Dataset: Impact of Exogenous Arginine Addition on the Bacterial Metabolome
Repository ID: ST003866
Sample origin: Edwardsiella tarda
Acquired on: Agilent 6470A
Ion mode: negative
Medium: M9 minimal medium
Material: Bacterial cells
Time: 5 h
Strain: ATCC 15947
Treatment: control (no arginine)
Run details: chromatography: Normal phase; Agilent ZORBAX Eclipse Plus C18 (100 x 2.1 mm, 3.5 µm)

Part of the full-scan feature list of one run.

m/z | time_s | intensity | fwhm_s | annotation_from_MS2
248.9599 | 501 | 1.3e7 | 7 |
174.9550 | 501 | 1.1e7 | 6 |
316.9472 | 501 | 1.0e7 | 6 |
180.9720 | 501 | 8.4e6 | 6 |
461.1914 | 501 | 5.6e6 | 5 |
496.2673 | 504 | 5.8e6 | 4 | C22H43NO9P-
116.9194 | 504 | 5.3e6 | 20 |
492.2341 | 505 | 7.8e7 | 4 |
115.9194 | 505 | 4.5e7 | 41 |
871.4835 | 505 | 1.7e7 | 3 |
849.5027 | 507 | 2.7e8 | 5 |
1274.7561 | 507 | 1.9e7 | 4 |
424.2469 | 507 | 4.0e9 | 5 |
227.2009 | 507 | 1.1e8 | 5 |
524.1709 | 507 | 4.7e7 | 5 |
106.0615 | 507 | 4.3e7 | 5 |
106.0638 | 507 | 1.9e7 | 5 |
426.8736 | 507 | 1.2e7 | 4 |
421.6437 | 507 | 1.1e7 | 3 |
196.0369 | 507 | 9.7e6 | 6 |
106.3123 | 507 | 8.0e6 | 5 |
425.2830 | 507 | 7.0e6 | 5 |
482.2503 | 508 | 7.0e6 | 5 |
875.5177 | 509 | 1.3e8 | 4 |
1300.7712 | 509 | 9.8e6 | 4 |
479.2394 | 509 | 5.5e6 | 5 | LPG 16:2, C22H41O9P [M-H]-
498.2827 | 509 | 5.1e6 | 4 |
450.2622 | 509 | 1.8e9 | 5 |
253.2168 | 509 | 1.2e8 | 5 |
901.5332 | 509 | 3.6e7 | 3 |
112.5654 | 509 | 2.0e7 | 3 |
550.1869 | 509 | 1.9e7 | 4 |
438.2616 | 509 | 8.8e6 | 5 |
424.0743 | 509 | 6.2e6 | 6 |
1326.7873 | 509 | 5.4e6 | 3 |
455.2412 | 511 | 4.3e8 | 6 |
897.4998 | 511 | 7.5e6 | 4 |
612.3153 | 511 | 6.9e7 | 5 | C27H51NO12P-
112.5662 | 511 | 1.8e7 | 4 |
100.9321 | 511 | 1.2e7 | 6 |
